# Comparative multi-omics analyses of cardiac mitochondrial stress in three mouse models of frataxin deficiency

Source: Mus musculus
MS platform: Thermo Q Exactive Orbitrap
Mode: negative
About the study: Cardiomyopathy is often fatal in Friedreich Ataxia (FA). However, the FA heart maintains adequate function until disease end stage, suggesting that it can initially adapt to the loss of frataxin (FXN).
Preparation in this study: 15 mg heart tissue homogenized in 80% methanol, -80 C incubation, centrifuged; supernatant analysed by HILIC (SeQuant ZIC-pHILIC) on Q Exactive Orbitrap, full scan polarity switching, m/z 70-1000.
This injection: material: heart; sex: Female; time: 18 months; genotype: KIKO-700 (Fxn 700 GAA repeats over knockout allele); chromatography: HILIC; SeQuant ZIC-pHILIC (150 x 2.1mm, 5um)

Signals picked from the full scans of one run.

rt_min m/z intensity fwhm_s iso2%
7.84 83.014 1.7e4 33 -
7.84 206.002 1.5e4 9 -
7.84 172.958 1.4e4 9 -
7.86 230.047 7.4e4 14 -
7.86 306.033 4.0e4 13 -
7.86 305.023 2.8e4 39 -
7.86 187.010 2.6e4 97 -
7.86 300.009 2.2e4 33 -
7.86 165.055 1.5e4 92 -
7.86 193.062 1.3e4 12 -
7.86 109.034 1.2e4 13 -
7.89 219.007 2.5e4 94 -
7.89 203.029 2.4e4 47 -
7.89 258.984 2.0e4 38 -
7.89 125.900 1.8e4 5 -
7.89 157.025 1.5e4 19 -
7.91 160.061 1.2e5 14 -
7.91 150.042 4.7e4 15 -
7.91 201.057 4.1e4 5 -
7.91 204.000 3.0e4 35 -
7.91 168.041 1.5e4 38 -
7.91 173.118 1.2e4 17 -
7.91 241.035 1.2e4 9 -
7.95 395.042 2.1e4 24 -
7.95 204.030 2.0e4 8 -
7.95 417.322 1.5e4 45 -
7.97 144.045 1.7e4 41 -
7.97 138.028 1.6e4 29 -
7.97 166.062 1.4e4 6 -
7.97 132.038 1.3e4 6 -
7.99 411.019 2.5e4 8 -
7.99 419.035 1.9e4 13 -
8.01 89.013 1.0e5 14 -
8.01 263.041 4.4e4 21 -
8.01 280.067 3.1e4 14 -
8.01 172.025 2.1e4 159 -
8.01 125.044 2.0e4 9 -
8.01 163.999 1.9e4 13 -
8.01 449.046 1.5e4 8 -
8.03 232.037 3.8e4 21 -
8.03 136.891 3.6e4 32 -
8.03 308.038 2.1e4 11 -
8.08 180.066 2.5e4 157 -
8.08 293.055 2.4e4 9 -
8.08 160.040 2.4e4 8 -
8.08 83.014 2.0e4 5 -
8.10 146.082 8.2e4 12 -
8.10 174.002 6.2e4 19 -
8.10 138.031 4.5e4 113 -
8.10 373.060 3.2e4 15 -
8.12 187.049 1.3e5 14 50
8.12 128.072 6.5e4 18 -
8.12 389.037 5.3e4 16 -
8.12 281.051 4.4e4 21 -
8.12 187.033 4.2e4 14 -
8.12 293.033 4.2e4 10 -
8.12 203.014 3.2e4 9 -
8.12 313.052 3.0e4 11 -
8.12 143.046 2.8e4 10 -
8.12 196.061 2.8e4 16 -
8.12 233.078 2.6e4 11 -
8.14 291.057 1.4e5 14 -
8.14 71.014 1.4e5 20 -
8.14 146.983 9.2e4 20 -
8.14 126.998 7.1e4 16 -
8.14 359.027 6.9e4 21 -
8.14 116.928 5.9e4 62 -
8.14 283.041 4.1e4 7 -
8.14 148.980 4.0e4 15 -
8.14 188.056 2.9e4 11 -
8.14 296.073 1.6e4 18 -
8.16 121.944 4.5e4 34 -
8.16 114.024 3.8e4 9 -
8.16 300.112 3.6e4 14 -
8.16 173.012 1.5e4 23 -
8.16 441.031 1.2e4 7 -
8.18 186.992 4.9e4 24 -
8.18 154.026 4.1e4 9 -
8.18 222.969 2.5e4 11 -
8.18 187.001 2.4e4 16 -
8.18 208.061 1.3e4 24 -
8.20 119.947 1.2e5 43 -
8.20 115.021 9.1e4 25 -
8.20 343.049 5.0e4 21 -
8.20 248.017 4.6e4 12 -
8.20 389.025 2.9e4 10 -
8.20 269.055 2.4e4 7 -
8.22 171.015 9.8e4 24 -
8.24 445.602 2.9e4 47 -
8.24 223.039 1.3e4 9 -
8.26 89.034 8.8e4 24 -
8.26 329.017 8.4e4 26 -
8.26 201.053 4.5e4 10 -
8.26 144.038 2.3e4 21 -
8.26 284.267 2.2e4 57 -
8.28 313.039 6.4e4 28 -
8.28 192.066 2.4e4 131 -
8.30 151.026 8.0e4 9 -
8.30 228.009 4.0e4 16 -
8.30 225.098 2.8e4 9 -
8.30 356.964 1.9e4 60 -
8.33 359.014 6.9e4 35 -
8.33 228.000 4.6e4 13 -
8.33 258.083 4.1e4 10 -
8.33 256.996 3.1e4 10 -
8.33 134.028 2.3e4 11 -
8.33 181.009 2.2e4 15 -
8.33 239.140 1.8e4 9 -
8.33 145.062 1.6e4 10 -
8.35 210.983 6.3e4 20 -
8.35 89.140 3.9e4 6 -
8.35 274.962 3.8e4 20 -
8.35 274.061 3.8e4 9 -
8.35 236.992 2.0e4 34 -
8.35 170.833 1.9e4 6 -
8.35 201.049 1.8e4 9 -
8.37 134.895 9.4e4 67 -
8.37 138.031 5.3e4 58 -
8.37 150.001 5.1e4 6 -
8.37 198.074 4.1e4 13 -
8.37 364.087 3.7e4 14 -
8.37 168.078 3.7e4 15 -
8.37 256.020 2.5e4 22 -
8.37 284.030 2.4e4 29 -
8.37 200.020 2.2e4 13 -
8.37 263.014 1.6e4 19 -
8.39 109.008 2.4e4 8 -
8.39 164.994 1.6e4 21 -
8.39 155.010 1.5e4 9 -
8.39 117.069 1.5e4 9 -
8.41 253.031 1.2e5 66 -
8.41 256.068 3.8e4 13 -
8.41 94.981 2.5e4 19 -
8.41 119.039 1.7e4 13 -
8.41 203.103 1.4e4 9 -
8.41 101.981 1.4e4 9 -
8.41 201.113 1.3e4 9 -
8.41 152.012 1.3e4 6 -
8.41 83.014 1.3e4 27 -
8.43 237.008 3.1e4 27 -
8.43 91.031 2.1e4 14 -
8.43 217.014 1.7e4 17 -
8.45 89.047 1.3e5 5 -
8.45 217.083 7.2e4 10 -
8.45 272.045 2.0e4 14 -
8.45 195.933 1.9e4 21 -
8.45 318.061 1.7e4 10 -
8.45 105.044 1.6e4 16 -
8.45 440.073 1.6e4 11 -
8.45 367.061 1.4e4 10 -
8.45 140.072 1.2e4 16 -
8.47 377.966 1.8e4 20 -
8.47 97.029 1.7e4 14 -
8.47 159.041 1.3e4 6 -
8.49 90.030 3.5e4 21 -
8.49 147.066 3.3e4 21 -
8.49 195.041 1.5e4 27 -
8.51 152.002 1.3e5 16 -
8.51 301.980 6.5e4 22 -
8.51 345.080 2.8e4 12 -
8.51 89.140 2.6e4 11 -
8.51 361.989 2.5e4 20 -
8.51 215.025 2.4e4 17 -
8.51 211.082 1.9e4 12 -
8.51 225.926 1.7e4 9 -
8.51 111.028 1.5e4 16 -
8.51 443.992 1.5e4 7 -
8.51 115.023 1.3e4 20 -
8.53 204.000 8.4e4 21 -
8.53 222.952 4.2e4 21 -
8.53 116.934 2.8e4 44 -
8.53 128.030 2.7e4 10 -
8.53 293.038 1.7e4 14 -
8.53 109.034 1.4e4 22 -
8.55 202.029 3.7e4 10 -
8.55 383.983 3.2e4 19 -
8.55 155.071 2.2e4 102 -
8.55 234.976 1.7e4 29 -
8.55 100.012 1.7e4 15 -
8.55 107.025 1.6e4 44 -
8.55 236.980 1.4e4 11 -
8.58 152.023 4.7e4 22 -
8.58 320.062 2.6e4 7 -
8.58 108.020 2.2e4 25 -
8.58 263.117 2.1e4 14 -
8.58 304.955 1.6e4 14 -
8.58 244.985 1.4e4 14 -
8.58 138.039 1.3e4 9 -
8.60 210.038 1.1e5 11 -
8.60 150.001 4.9e4 94 -
8.60 128.040 3.9e4 26 -
8.60 130.039 3.6e4 14 -
8.60 185.994 3.2e4 11 -
8.60 288.999 3.1e4 11 -
8.60 431.586 2.7e4 30 -
8.60 218.999 2.3e4 64 -
8.60 168.066 2.1e4 104 -
8.60 280.069 2.0e4 12 -
8.60 228.084 2.0e4 30 -
8.60 144.045 2.0e4 104 -
